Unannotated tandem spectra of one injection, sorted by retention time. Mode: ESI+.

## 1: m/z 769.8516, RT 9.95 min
m/z 83.0879;83  117.0895;61  178.0871;61  266.1911;63  297.1636;66  302.2072;71  322.7042;81  326.7220;78  331.7325;78  374.2067;85  385.2181;66  385.9379;88  419.7409;115  425.1714;83  425.3148;83  503.3164;66  505.3425;63  611.8573;73  762.5287;76  765.5580;88  765.8606;102  766.1407;63  766.5669;76  766.6146;85  767.4841;81  767.7787;81  768.2066;112  769.8589;1000

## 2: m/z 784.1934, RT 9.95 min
m/z 124.0792;607  203.0670;536  215.1434;661  251.0789;518  269.8149;714  277.1719;625  281.1390;446  299.1749;482  344.3137;446  382.2685;446  387.1974;411  389.0789;554  405.2191;429  428.2897;607  562.3693;911  563.3774;732  614.4044;446  626.4399;429  733.9474;446  760.2372;500  769.9128;482  776.4025;500  780.6194;572  781.5186;1000  781.6068;661  781.7212;946  782.0472;768  782.3273;750

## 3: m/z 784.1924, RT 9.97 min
m/z 115.9635;80  172.9930;73  179.0547;64  186.1182;89  318.2953;108  338.8446;70  359.2656;80  362.8778;64  372.2526;76  424.7961;108  435.2551;92  438.2876;76  483.2297;64  503.2908;73  505.3180;150  507.8507;73  529.3486;76  531.8407;92  597.8776;80  620.4642;67  656.2120;92  706.8851;76  736.1791;70  781.5469;83  782.5073;172  782.5665;105  782.6572;67  784.2028;1000

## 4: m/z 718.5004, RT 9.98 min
m/z 115.0757;107  117.0958;111  137.1012;98  186.1073;123  206.1392;148  243.1550;127  243.9744;98  249.0482;98  267.1792;119  300.1954;123  342.9177;102  381.2497;139  383.1360;123  400.7720;111  420.2987;98  421.3393;107  477.2133;156  503.3152;127  584.8784;143  648.0186;148  660.4268;115  663.4529;102  665.4268;107  677.4472;111  714.5526;115  715.5988;205  716.8237;168  718.5037;1000

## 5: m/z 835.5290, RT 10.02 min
m/z 117.0865;86  118.0631;99  126.0623;73  154.0950;76  173.0781;1000  174.0772;142  194.1214;79  210.0826;89  313.1568;83  366.1891;86  379.2377;79  461.0143;93  591.2282;89  669.0789;89  678.4365;96  685.4313;159  686.4465;109  721.1720;83  735.2897;103  792.5321;86  814.2167;83  831.6478;76  832.8759;142  833.2122;129  833.2925;166  833.4080;83  833.5665;281  833.9077;252

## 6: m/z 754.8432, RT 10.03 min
m/z 139.0549;97  165.0716;131  197.1151;118  203.0543;122  215.1414;110  273.1883;110  305.8918;173  418.3386;110  433.2988;110  461.0279;97  469.2939;173  491.3345;110  496.8646;105  507.2250;105  511.3268;118  546.3532;131  548.6035;127  663.3759;101  677.4512;97  685.4371;278  686.4591;105  706.4874;122  737.5215;283  749.2771;97  751.5192;139  752.3900;97  752.8423;287  754.8503;1000

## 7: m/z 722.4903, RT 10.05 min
m/z 383.1408;46  439.1980;62  495.2644;119  551.3274;64  552.3209;36  607.3876;65  608.3987;45  663.4555;192  664.4522;93  685.4352;1000  686.4424;234  719.0073;92  720.8268;170

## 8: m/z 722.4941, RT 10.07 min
m/z 327.0759;38  439.2252;49  495.2632;128  496.2704;34  551.3250;59  607.3833;34  608.4006;59  663.4536;123  664.4592;65  665.4493;38  685.4366;1000  686.4399;246  719.0070;93  720.8244;156

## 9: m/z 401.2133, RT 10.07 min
m/z 74.9384;36  104.9345;39  207.9827;43  253.1025;59  264.0422;43  278.0803;49  285.9471;34  289.0910;31  291.0703;31  291.1898;34  318.9902;43  331.1804;34  335.8844;36  352.6795;161  353.1832;121  353.6629;41  353.6913;34  354.6700;43  359.1466;34  373.6910;36  378.0064;56  379.0000;33  399.1921;54  399.3061;1000  399.3602;67

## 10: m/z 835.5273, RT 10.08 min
m/z 87.0443;36  173.0777;1000  174.0789;41  175.0858;41  318.9665;30  359.9053;33  546.3827;33  621.4468;42  685.4296;45  722.6675;39  776.2009;31  779.5283;34  818.8899;30  832.0541;33  832.8849;67  833.2101;85  833.5569;133  833.9015;112

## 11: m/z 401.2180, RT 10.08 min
m/z 104.9916;48  193.1192;62  196.1033;83  208.0352;44  222.0299;58  235.0334;77  251.0466;52  261.1293;48  262.0438;44  264.0265;46  271.1143;54  278.0886;79  313.1461;60  344.6581;56  351.0374;56  352.6737;249  353.1751;85  353.6829;77  354.6754;66  368.0087;52  378.0148;50  380.0068;48  386.9948;56  389.7231;46  390.2126;108  399.1948;58  399.2457;118  399.3051;1000

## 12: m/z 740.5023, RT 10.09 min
m/z 87.0426;67  108.0827;65  191.1336;76  195.1485;57  198.1213;53  344.8831;80  345.8971;61  397.9751;61  398.2757;63  400.3083;59  401.2789;55  486.3228;63  496.3338;63  505.3361;59  652.9606;53  663.4603;65  678.2708;59  683.0469;67  685.4393;259  686.4342;67  689.6966;59  699.9632;69  700.4680;61  719.1616;59  738.0435;99  738.3321;63  738.5338;105  740.5065;1000

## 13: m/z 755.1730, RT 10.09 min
m/z 98.1066;127  193.0181;132  223.0452;132  244.1602;149  247.8324;114  260.8506;132  386.2505;110  390.2724;167  402.2455;136  418.9371;105  495.2731;189  498.8270;118  546.0364;123  569.3953;123  663.4720;118  674.4727;105  675.9942;105  684.6222;149  715.0817;114  742.7545;105  742.7907;123  751.4946;114  751.5302;149  752.4967;158  752.5435;114  753.5195;426  755.1760;1000

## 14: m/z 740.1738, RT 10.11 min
m/z 99.0819;133  215.1338;123  252.8083;117  259.0891;93  273.1920;127  279.2006;100  283.1112;87  286.6831;113  315.8779;90  317.8893;140  318.2285;90  400.8823;100  473.0605;103  509.3568;93  567.3785;100  608.7393;117  627.7278;100  678.2037;93  685.4088;87  685.4490;223  700.9306;97  720.8189;90  721.1565;97  726.1520;87  735.7191;120  737.8387;183  738.5771;183  740.1726;1000

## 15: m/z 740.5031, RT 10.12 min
m/z 80.9459;153  137.0601;105  143.1076;108  159.1161;77  186.1280;77  233.1691;80  261.1451;77  306.2345;91  319.9800;91  340.2249;97  350.1911;94  369.9108;88  383.2661;97  438.2817;111  448.9601;99  479.0250;85  489.3497;114  554.9902;82  603.4124;99  604.5224;85  681.3701;97  682.7783;91  685.4451;111  686.8264;97  737.2579;88  737.5187;125  738.5304;182  740.5125;1000

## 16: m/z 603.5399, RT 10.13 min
m/z 169.0519;34  184.8828;35  188.9015;48  209.0540;36  219.0948;29  223.9177;34  239.0527;38  265.9590;32  267.0690;28  269.1691;28  272.0356;31  274.0226;28  281.2966;36  284.0660;41  286.9969;63  306.8203;26  308.2889;32  412.7350;34  437.2337;28  461.2543;26  546.1683;31  580.9294;60  582.5494;28  601.2902;51  601.4192;109  601.5524;87  601.9186;31  603.5411;1000

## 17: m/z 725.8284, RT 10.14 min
m/z 81.0295;32  117.0879;31  495.2643;54  551.3244;49  663.4470;68  685.3432;33  685.4332;1000  686.4413;442  687.4297;65  687.4742;54  706.4844;33  718.8575;36  722.5071;48  725.8356;185

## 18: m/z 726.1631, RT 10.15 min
m/z 383.1467;42  439.1887;39  505.3302;37  663.4678;58  664.4546;63  685.4329;1000  686.4362;534  687.4426;80  724.1729;41  724.4973;52  726.1558;117

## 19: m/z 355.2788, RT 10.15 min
m/z 129.9996;65  136.9732;44  164.0792;87  190.9107;87  195.0920;68  212.0860;55  221.1544;63  316.1821;46  320.3041;68  339.1157;52  353.3180;55  353.3528;128  355.2811;1000

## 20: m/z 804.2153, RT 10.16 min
m/z 161.0376;558  199.0905;604  233.1777;651  235.1547;604  289.1983;511  308.8225;535  353.3354;581  353.7388;581  354.2554;884  388.2347;720  389.0182;1000  394.7384;674  395.0173;511  411.1674;511  419.3111;511  431.2626;604  471.3961;511  501.4741;535  505.9811;558  543.9010;535  615.1535;628  636.9719;558  684.2589;767  740.5116;767  744.1814;837  800.3303;581  802.1961;628  804.2134;907

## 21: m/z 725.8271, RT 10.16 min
m/z 80.9489;32  175.1355;58  249.1602;34  353.1595;33  383.1455;50  385.8114;34  476.9679;32  551.3246;38  554.3843;35  566.7967;33  586.8000;33  607.3839;48  663.4497;129  684.0352;35  685.4359;1000  686.4398;435  687.4451;89  722.1678;35  722.5045;55  723.3079;47  723.4913;43  724.0486;42  725.8306;430

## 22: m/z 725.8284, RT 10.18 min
m/z 99.0781;75  166.1311;52  195.1522;51  285.2170;40  290.0677;52  328.2077;45  369.1558;40  379.2499;43  411.7965;60  435.2616;48  447.3451;42  582.8157;45  584.3439;46  663.4512;91  664.4647;76  679.4575;61  685.4369;1000  686.4413;307  686.9019;45  687.4425;117  701.3124;46  706.1517;58  706.8271;72  722.9912;46  723.4997;84  723.7212;57  724.1691;63  725.8309;873

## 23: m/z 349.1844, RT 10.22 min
m/z 139.0331;62  228.1441;60  235.8715;39  262.9644;44  264.9915;37  267.1586;44  277.1698;44  281.1281;39  287.1941;53  295.1853;48  324.9002;57  333.2008;53  341.9546;57  347.1665;126  347.2042;64  349.1863;1000

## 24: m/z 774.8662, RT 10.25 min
m/z 166.1230;171  172.0988;167  292.2994;113  346.7127;122  351.1701;113  409.2712;122  411.0575;140  420.0263;126  422.1177;140  435.9649;117  442.7882;207  459.2745;117  536.3164;131  609.0516;144  635.4340;149  641.9464;149  661.6390;113  704.3284;117  715.4872;126  728.0168;113  770.8434;126  771.3751;122  771.6146;131  771.7571;239  772.5385;324  773.1627;144  773.3377;239  774.8661;1000

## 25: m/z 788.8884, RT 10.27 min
m/z 89.0595;89  125.0550;109  132.9832;89  166.9133;109  187.1121;101  189.0426;93  219.0750;117  308.8349;113  323.1512;125  345.2436;93  351.2246;121  378.9294;121  381.1880;101  502.2181;93  529.3715;101  545.8645;101  585.9936;97  667.4380;93  696.4694;97  753.5021;125  759.4680;93  767.7069;129  775.5413;105  786.7720;137  786.9124;105  786.9500;133  787.0200;149  788.8773;1000

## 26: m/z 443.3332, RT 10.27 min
m/z 115.9635;70  123.0421;79  132.9865;67  139.0755;91  140.0081;61  154.0450;58  173.0745;76  174.0843;56  238.0279;82  242.8878;61  248.9037;53  277.1360;50  357.2059;58  366.1627;50  385.1431;50  404.0927;50  411.3125;79  439.0572;47  441.2574;76  441.3101;102  441.3544;64  443.3358;1000

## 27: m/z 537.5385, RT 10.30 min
m/z 101.0711;68  119.9564;74  132.9846;71  152.0998;97  179.8728;68  203.0521;71  208.8813;68  225.0759;61  227.0640;84  254.2777;78  266.7864;81  282.2798;1000  283.2856;359  298.9886;78  299.3066;165  300.3182;117  310.3193;94  329.0441;74  335.0894;78  353.1520;68  389.9034;87  397.8003;61  453.8051;117  471.2237;78  535.2545;113  535.3226;188  535.3928;146  537.5354;447

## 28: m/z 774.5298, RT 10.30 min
m/z 223.0945;120  237.1138;120  287.1951;111  290.8200;120  399.7429;153  417.2044;97  421.9493;106  541.8466;106  563.3927;97  583.8953;120  602.9767;97  606.2131;106  625.8822;106  641.9402;139  645.5107;120  670.9605;97  691.8770;97  720.1600;134  722.9730;157  755.1844;111  761.4912;185  763.6182;116  770.6346;194  771.5574;111  771.7733;111  772.1990;130  772.8875;208  774.5297;1000

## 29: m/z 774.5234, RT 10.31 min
m/z 81.0410;63  83.0852;79  124.0482;59  171.9130;48  181.0748;57  187.0748;68  201.1728;66  261.1323;54  292.1971;66  301.0986;54  312.9720;73  321.1907;50  394.8074;48  396.9285;63  466.9809;73  477.3144;66  518.3403;63  524.8999;59  619.3125;59  642.8962;52  653.2809;63  727.1320;54  770.1748;57  770.6044;54  771.2687;52  771.7656;50  772.8953;59  774.5314;1000

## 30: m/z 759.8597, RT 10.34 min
m/z 132.9784;431  253.1031;431  331.2324;517  345.1544;552  366.0974;396  421.0500;396  442.9688;396  491.8424;655  583.3849;379  603.9053;396  661.7745;689  666.4512;500  670.0152;431  677.9639;482  679.7168;448  711.1428;810  715.2023;396  719.4862;707  724.6951;431  755.8154;897  756.3121;482  756.8545;931  757.1315;465  757.1899;638  757.5543;724  757.6174;1000  758.1241;724  758.3328;862

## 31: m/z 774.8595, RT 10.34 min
m/z 108.0831;509  118.0946;436  151.0757;436  209.0755;509  260.0605;582  269.0007;418  293.7191;436  300.8836;673  301.1938;491  308.1951;418  383.2543;673  390.9266;673  464.1245;454  507.3271;600  529.2867;509  560.4871;763  605.9244;436  685.9600;545  695.4999;563  716.8318;454  717.5927;454  720.5381;545  758.3735;436  771.8729;509  772.2149;1000  772.5255;890  772.7917;509  772.9470;563

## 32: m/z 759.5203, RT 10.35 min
m/z 87.0997;64  101.0723;153  117.0907;82  175.1331;77  181.1033;67  210.9973;64  264.1734;87  387.0976;87  409.2248;69  469.3292;72  496.3295;72  531.2115;72  576.3794;99  589.6119;69  679.4673;64  683.0855;77  740.5148;136  743.6210;69  745.4805;92  746.4965;64  746.6957;94  755.5072;116  756.9417;72  757.3195;87  757.6156;183  757.8578;67  757.9302;67  759.5174;1000

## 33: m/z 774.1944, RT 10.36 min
m/z 101.0939;108  133.0176;82  149.0580;122  212.0355;82  215.1410;82  226.9904;115  237.0384;118  251.1951;115  260.9440;97  277.1907;82  333.1608;86  380.3373;82  394.2377;93  409.7585;86  505.3437;97  536.3362;133  566.9189;97  701.8143;90  735.2434;90  741.5052;82  758.7341;129  770.6592;86  770.7175;86  770.9366;82  771.4150;90  771.5150;151  772.5269;154  774.1998;1000

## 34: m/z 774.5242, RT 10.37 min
m/z 90.9753;136  115.0762;124  210.0836;142  221.9475;148  233.1756;166  234.1767;148  268.9605;130  271.1494;148  339.2205;136  349.2241;148  389.2464;154  400.2534;189  402.9265;237  431.2915;249  447.2808;272  476.1607;189  503.2288;124  570.4038;195  590.8608;130  602.2988;142  643.0092;160  663.1741;148  698.0488;148  712.4996;172  750.1992;243  754.0291;142  773.0078;172  774.5355;1000

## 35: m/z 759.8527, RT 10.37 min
m/z 170.0267;75  203.0651;62  346.2238;65  355.2440;82  379.2549;79  403.9384;72  430.9872;62  444.2765;106  455.9506;55  460.2919;60  478.3240;60  493.9866;65  554.8793;72  611.3888;113  691.9780;67  703.8105;60  709.3641;91  714.9854;60  726.2539;70  740.5068;84  746.5039;60  756.7676;77  757.0292;62  757.4949;77  757.6243;125  758.1432;70  758.3202;84  759.8502;1000

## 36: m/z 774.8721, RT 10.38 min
m/z 115.0707;225  201.1237;155  231.0485;123  263.9527;198  293.2091;219  301.2182;134  325.2190;134  341.2559;123  346.7858;160  351.2358;139  384.9142;144  391.2435;155  402.7815;176  419.1332;123  429.2737;166  479.4085;128  581.8748;134  603.4940;150  650.4558;155  653.3601;134  687.1313;203  708.4762;171  718.9927;144  761.9841;134  771.6262;251  772.0007;166  772.8441;134  774.8608;1000

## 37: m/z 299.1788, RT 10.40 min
m/z 120.9849;57  129.9828;45  132.0742;51  253.0282;55  253.1793;51  283.1740;43  297.2015;76  297.2293;108  299.1814;1000

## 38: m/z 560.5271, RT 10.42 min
m/z 139.9662;27  173.0743;34  176.9820;32  250.9178;47  281.2982;47  282.2839;63  286.9931;37  308.9568;50  315.9682;45  320.0134;34  359.1939;39  371.1747;47  382.8609;66  395.1555;27  395.1880;61  421.1841;27  457.1901;27  491.2661;29  522.3287;45  537.8049;50  541.9847;27  543.3776;27  552.8322;27  557.2943;32  557.9068;31  558.2949;32  558.3826;40  560.5222;1000

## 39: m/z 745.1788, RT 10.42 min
m/z 87.0551;89  115.9654;100  157.1213;75  207.1004;95  272.1653;83  297.0917;75  321.7464;66  324.9874;75  349.2058;80  357.1953;89  377.1768;69  437.2811;69  467.7933;86  493.2869;80  503.3339;69  525.3391;109  580.1080;97  649.6965;95  673.0179;83  725.0277;80  725.4922;92  728.9843;80  739.0059;77  741.5286;163  742.0200;112  743.3861;172  743.4955;112  745.1821;1000

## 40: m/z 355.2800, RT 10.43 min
m/z 160.0968;43  175.1351;33  186.9865;54  188.0332;48  213.1614;48  219.9499;31  238.9332;37  276.8509;33  281.2672;54  353.2226;43  353.3490;146  355.2819;1000

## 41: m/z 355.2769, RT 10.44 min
m/z 90.9756;41  129.9877;57  134.9975;57  135.0123;44  219.1115;54  231.1014;67  232.1044;62  286.9953;93  296.2584;52  314.8594;70  322.2210;49  335.1299;52  353.1229;109  353.2027;80  353.3517;135  355.2820;1000

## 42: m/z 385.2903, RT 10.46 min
m/z 117.9588;26  153.0822;27  177.0984;27  189.0106;24  221.0286;26  228.0143;35  314.9727;27  317.1620;32  318.2054;29  323.1623;45  328.9765;32  338.3440;24  383.2733;143  385.2914;1000

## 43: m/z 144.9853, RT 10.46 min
m/z 121.9649;1000  131.9595;161  133.9564;31  144.9827;313

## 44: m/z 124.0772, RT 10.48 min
m/z 83.0627;1000

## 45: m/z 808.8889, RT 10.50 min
m/z 144.0422;245  173.0741;225  191.0624;286  253.1847;235  302.2075;255  355.8976;388  360.9567;286  449.3434;316  456.8012;367  516.3502;418  543.3780;306  630.8640;245  647.0674;265  720.9158;255  734.9598;326  746.1891;316  767.9793;245  792.7352;265  793.1498;245  793.6942;245  803.2706;326  804.3254;286  805.5350;439  806.4697;337  806.9070;275  806.9354;357  807.1377;316  808.8883;1000
